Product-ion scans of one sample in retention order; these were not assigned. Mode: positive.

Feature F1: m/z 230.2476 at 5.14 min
mz_array = np.array([84.9581,87.0458,111.0858,160.9970,172.0989,179.9927,189.0393,193.0652,218.0704,230.2487])
intensity_array = np.array([28,27,30,32,49,33,28,28,31,100])

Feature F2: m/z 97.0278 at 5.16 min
mz_array = np.array([93.0746])
intensity_array = np.array([100])

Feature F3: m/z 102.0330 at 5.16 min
mz_array = np.array([79.0005,79.0169,87.8940,87.9938,88.0226,91.0266,97.0280,98.1108,100.0330,102.0368])
intensity_array = np.array([8,29,12,11,100,15,50,7,18,8])

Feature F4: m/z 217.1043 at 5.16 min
mz_array = np.array([81.0333,105.0339,106.0418,111.0502,183.1110,193.0155,194.1054,195.0779,204.0546,207.0637])
intensity_array = np.array([65,100,55,57,74,59,58,65,69,64])

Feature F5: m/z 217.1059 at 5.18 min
mz_array = np.array([87.0415,105.0342,154.9411,160.9874,186.1095,194.9873,195.0428,200.0728,204.0548,217.1059])
intensity_array = np.array([13,16,17,17,15,21,15,16,14,100])

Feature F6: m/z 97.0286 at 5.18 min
mz_array = np.array([88.0237])
intensity_array = np.array([100])

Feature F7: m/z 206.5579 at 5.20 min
mz_array = np.array([97.0777,110.0197,141.9781,149.0066,151.9969,165.1252,179.0046,195.0487,197.0072,205.0502])
intensity_array = np.array([65,79,79,72,100,74,82,69,75,71])

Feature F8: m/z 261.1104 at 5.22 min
mz_array = np.array([123.0798,143.9989,180.0835,198.9972,203.0354,204.0350,215.0802,228.1881,252.0606,261.1131])
intensity_array = np.array([10,10,10,10,10,10,10,11,17,100])

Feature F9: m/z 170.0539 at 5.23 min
mz_array = np.array([88.9551,89.0583,111.0418,133.1093,146.0989,147.0521,151.0693,151.9577,152.9519,153.0896])
intensity_array = np.array([65,89,57,94,98,100,66,94,66,74])

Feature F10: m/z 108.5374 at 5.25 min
mz_array = np.array([87.0019,98.0163])
intensity_array = np.array([90,100])

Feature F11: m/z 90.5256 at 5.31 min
mz_array = np.array([79.0164,87.0062,88.0068,88.0244])
intensity_array = np.array([100,24,20,57])

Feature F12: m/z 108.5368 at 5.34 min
mz_array = np.array([87.0016,87.1008,88.0254,89.0094,97.0291,97.9906,98.0123,98.9396,99.0998])
intensity_array = np.array([83,95,100,86,88,77,77,19,27])

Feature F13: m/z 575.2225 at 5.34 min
mz_array = np.array([129.0710,261.1150,268.0540,271.1717,337.1028,365.1367,366.1415,416.9636,533.4193,547.9631])
intensity_array = np.array([14,28,14,14,100,95,18,15,15,15])

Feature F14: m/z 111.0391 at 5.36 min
mz_array = np.array([79.1012,88.0255,93.0650,97.0278,99.0109,100.0284,111.0414])
intensity_array = np.array([80,30,67,98,82,79,100])

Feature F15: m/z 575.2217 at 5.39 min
mz_array = np.array([218.0585,261.1094,318.2242,337.1046,365.1381,398.8313,414.9728,415.6981,444.5368,501.2175])
intensity_array = np.array([35,63,25,100,48,34,25,32,28,28])

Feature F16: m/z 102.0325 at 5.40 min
mz_array = np.array([79.0172,84.9610,85.0625,88.0226,89.0211,89.0732,91.0297,97.0280,99.0662,100.0295])
intensity_array = np.array([73,12,11,100,10,6,9,49,7,16])

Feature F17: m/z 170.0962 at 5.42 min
mz_array = np.array([133.0151,133.9661,147.0278,147.9840,150.0591,151.9820,152.9886,167.0389,168.0786,170.0970])
intensity_array = np.array([24,17,20,16,26,16,22,24,19,100])

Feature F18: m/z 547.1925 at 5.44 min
mz_array = np.array([254.0972,266.9128,319.1754,337.1060,338.1073,343.0268,422.0539,453.9846,460.2545,511.6242])
intensity_array = np.array([19,15,14,100,22,15,15,14,15,15])

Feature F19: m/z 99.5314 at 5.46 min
mz_array = np.array([82.0153,87.0026,88.0218,90.9444])
intensity_array = np.array([67,54,100,16])

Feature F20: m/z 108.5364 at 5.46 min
mz_array = np.array([81.9378,85.0131,86.0243,87.0056,97.0287,106.0341])
intensity_array = np.array([73,44,73,100,58,86])

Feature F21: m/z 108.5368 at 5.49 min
mz_array = np.array([106.0357])
intensity_array = np.array([100])

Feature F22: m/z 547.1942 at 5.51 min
mz_array = np.array([197.0107,233.0760,337.1053,338.1109,342.0737,349.1964,355.1586,417.0693,456.0245,532.2859])
intensity_array = np.array([9,18,100,21,11,9,11,9,13,10])

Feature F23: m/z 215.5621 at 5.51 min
mz_array = np.array([105.0329,143.1388,145.9978,160.1077,172.9569,174.9919,178.9964,190.8862,197.0151,208.0645])
intensity_array = np.array([100,28,32,20,28,17,30,18,22,23])

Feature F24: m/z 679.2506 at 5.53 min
mz_array = np.array([263.0777,337.1057,338.1074,365.0926,365.1370,366.1357,366.1913,367.1414,467.1045,677.4384])
intensity_array = np.array([5,78,20,6,100,21,10,9,6,7])

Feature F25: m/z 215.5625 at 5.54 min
mz_array = np.array([105.0317,157.1006,162.0051,173.1452,174.0910,179.0018,187.1252,197.0889,206.0590,207.0591])
intensity_array = np.array([100,57,64,61,54,57,66,60,61,72])

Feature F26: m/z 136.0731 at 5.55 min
mz_array = np.array([87.8242,117.9587,136.0725])
intensity_array = np.array([2,25,100])

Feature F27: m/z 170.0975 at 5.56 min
mz_array = np.array([122.0299,127.0866,142.0989,146.0268,151.0888,155.0391,158.0666,159.0605,170.0954])
intensity_array = np.array([15,16,4,11,16,14,16,17,100])

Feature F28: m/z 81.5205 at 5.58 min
mz_array = np.array([79.0171])
intensity_array = np.array([100])

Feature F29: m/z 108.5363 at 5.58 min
mz_array = np.array([79.0129,93.0555,95.0123,95.9546,96.0072,98.0124,99.0109,100.0861,106.0296])
intensity_array = np.array([65,55,96,42,65,67,100,22,87])

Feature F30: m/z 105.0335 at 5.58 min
mz_array = np.array([77.0407,92.0150,96.0500])
intensity_array = np.array([73,100,9])

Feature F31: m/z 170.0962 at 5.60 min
mz_array = np.array([93.0574,111.0439,135.0801,140.1057,142.0539,147.0473,153.0331,153.0650,159.0580,170.0966])
intensity_array = np.array([15,15,10,13,9,12,10,15,15,100])

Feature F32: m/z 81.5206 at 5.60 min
mz_array = np.array([79.0173,79.0924,79.5197,79.5333])
intensity_array = np.array([100,7,88,18])

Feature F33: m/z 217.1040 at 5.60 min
mz_array = np.array([105.0339,134.9808,173.1062,179.0012,186.0472,195.0514,197.0121,204.0529,204.1373,217.1060])
intensity_array = np.array([100,14,16,19,25,30,30,33,13,47])

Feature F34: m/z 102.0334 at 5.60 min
mz_array = np.array([79.0168,84.9581,88.0237,90.0159,90.9994,91.0307,97.0299,98.0321])
intensity_array = np.array([39,13,100,13,21,18,57,7])

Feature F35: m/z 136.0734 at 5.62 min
mz_array = np.array([94.0631,98.9713,106.9404,113.9200,114.0919,120.0503,124.0455,126.0085,136.0726])
intensity_array = np.array([20,25,44,21,26,30,41,16,100])

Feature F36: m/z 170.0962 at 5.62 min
mz_array = np.array([125.1040,128.0589,128.9785,132.9442,146.0315,151.0350,151.0765,151.1499,158.0540,170.0960])
intensity_array = np.array([13,13,10,10,15,13,14,15,18,100])

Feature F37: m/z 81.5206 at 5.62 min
mz_array = np.array([75.5523,79.0154,79.0765,79.5244])
intensity_array = np.array([39,100,12,67])

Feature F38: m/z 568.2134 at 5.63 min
mz_array = np.array([183.0275,194.0794,321.2497,337.1038,338.1117,342.1400,390.9928,409.0970,427.1053,544.2234])
intensity_array = np.array([14,16,11,100,30,11,13,11,12,13])

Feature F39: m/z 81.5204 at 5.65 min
mz_array = np.array([79.0167,79.5190])
intensity_array = np.array([100,76])

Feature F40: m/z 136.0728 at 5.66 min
mz_array = np.array([101.9503,123.0377,124.0387,126.0061,136.0742])
intensity_array = np.array([20,25,34,22,100])

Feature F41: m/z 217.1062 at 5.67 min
mz_array = np.array([105.0326,111.0877,154.9919,158.0788,169.1060,179.0016,195.1175,204.0517,207.0389,217.1023])
intensity_array = np.array([29,19,26,20,18,28,20,21,22,100])

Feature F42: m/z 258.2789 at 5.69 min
mz_array = np.array([129.0552,137.0977,178.8740,197.0580,199.0614,217.1228,229.0758,240.2634,246.0267,258.2787])
intensity_array = np.array([10,11,13,11,12,12,11,23,13,100])

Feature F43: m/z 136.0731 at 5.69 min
mz_array = np.array([79.0499,105.0408,118.0393,124.0521,133.0560,136.0732])
intensity_array = np.array([15,12,18,24,19,100])

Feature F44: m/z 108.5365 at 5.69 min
mz_array = np.array([77.9963,78.0455,89.0093,97.0286])
intensity_array = np.array([65,12,91,100])

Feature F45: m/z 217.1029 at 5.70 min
mz_array = np.array([105.0324,147.9864,179.0022,187.1169,195.0453,197.0078,204.0517,204.0829,205.1295,217.1069])
intensity_array = np.array([100,25,25,27,24,35,25,30,25,89])

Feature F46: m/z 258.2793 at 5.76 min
mz_array = np.array([97.9849,125.1286,135.1102,145.0458,176.9464,194.9152,197.0863,203.0621,217.1086,258.2797])
intensity_array = np.array([5,5,6,6,5,6,5,5,5,100])

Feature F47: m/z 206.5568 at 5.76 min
mz_array = np.array([102.9709,105.0320,124.0811,126.0734,159.0831,160.9896,179.0020,185.0560,191.8848,195.0528])
intensity_array = np.array([31,37,28,31,34,58,31,29,37,100])

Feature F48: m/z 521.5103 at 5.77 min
mz_array = np.array([223.0962,327.2106,341.0527,343.0088,365.1386,393.9038,411.1468,458.1447,485.1864,498.4924])
intensity_array = np.array([31,30,39,54,57,36,31,31,43,100])

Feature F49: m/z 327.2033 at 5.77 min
mz_array = np.array([109.0978,149.0916,160.9896,181.1711,227.1472,231.1651,256.0695,258.1065,263.0102,285.2750])
intensity_array = np.array([70,81,76,72,80,68,85,77,100,92])

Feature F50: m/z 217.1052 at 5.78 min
mz_array = np.array([124.9884,144.1038,160.9931,169.0132,178.1145,179.0018,195.0094,196.1188,215.1180,217.1049])
intensity_array = np.array([29,30,50,32,38,30,32,31,30,100])

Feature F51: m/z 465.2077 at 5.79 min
mz_array = np.array([83.0864,172.0978,208.0502,233.0748,305.9459,326.8939,339.2300,367.1432,383.1346,437.1837])
intensity_array = np.array([96,82,82,96,100,86,100,78,78,82])

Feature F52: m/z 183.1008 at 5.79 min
mz_array = np.array([84.9599,97.9693,97.9946,101.9524,110.0613,142.0562,160.0725,167.0930,169.0881,173.9887])
intensity_array = np.array([85,71,65,69,69,88,75,64,100,88])

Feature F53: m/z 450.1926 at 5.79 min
mz_array = np.array([191.9838,194.1026,236.9960,297.0052,327.2067,337.1051,338.1140,383.1385,392.1691,428.1845])
intensity_array = np.array([25,23,28,23,23,100,29,24,27,26])

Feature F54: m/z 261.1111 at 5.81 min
mz_array = np.array([86.0575,113.0579,147.0930,162.0102,175.1445,200.1374,225.1408,228.0949,240.2392,254.2273])
intensity_array = np.array([54,63,91,100,58,82,53,70,67,83])

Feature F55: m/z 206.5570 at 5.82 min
mz_array = np.array([99.0841,105.0348,106.0377,143.9988,147.9889,152.0654,153.0920,160.9844,166.0563,195.0443])
intensity_array = np.array([39,100,27,62,28,36,30,29,34,73])

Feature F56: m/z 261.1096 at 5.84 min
mz_array = np.array([143.9917,163.0113,171.1003,172.1030,184.1050,187.1116,221.0753,222.0845,243.2500,258.7774])
intensity_array = np.array([75,80,83,99,82,76,75,93,75,100])

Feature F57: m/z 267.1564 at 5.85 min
mz_array = np.array([166.0871,172.0967,190.0302,191.0731,204.8877,215.1442,237.0205,245.1079,263.9555,267.1555])
intensity_array = np.array([25,45,31,27,27,30,25,29,25,100])

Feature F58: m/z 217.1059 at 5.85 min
mz_array = np.array([105.0331,109.0728,141.0544,152.0041,179.0001,195.0547,195.0653,195.1149,204.0589,217.1031])
intensity_array = np.array([53,22,28,25,23,22,25,26,23,100])

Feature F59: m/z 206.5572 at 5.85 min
mz_array = np.array([105.0337,106.0336,123.1084,124.0411,143.9940,160.9995,174.0516,179.1162,182.9979,197.0610])
intensity_array = np.array([100,55,72,62,67,74,54,63,53,57])

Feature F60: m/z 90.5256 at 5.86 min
mz_array = np.array([79.0175,88.0230,89.0225])
intensity_array = np.array([93,100,7])

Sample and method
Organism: Homo sapiens
Instrument: maXis (Bruker Daltonics maXis series)
Preparation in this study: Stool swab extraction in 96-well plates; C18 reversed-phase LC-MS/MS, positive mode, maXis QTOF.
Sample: material: human stool
Data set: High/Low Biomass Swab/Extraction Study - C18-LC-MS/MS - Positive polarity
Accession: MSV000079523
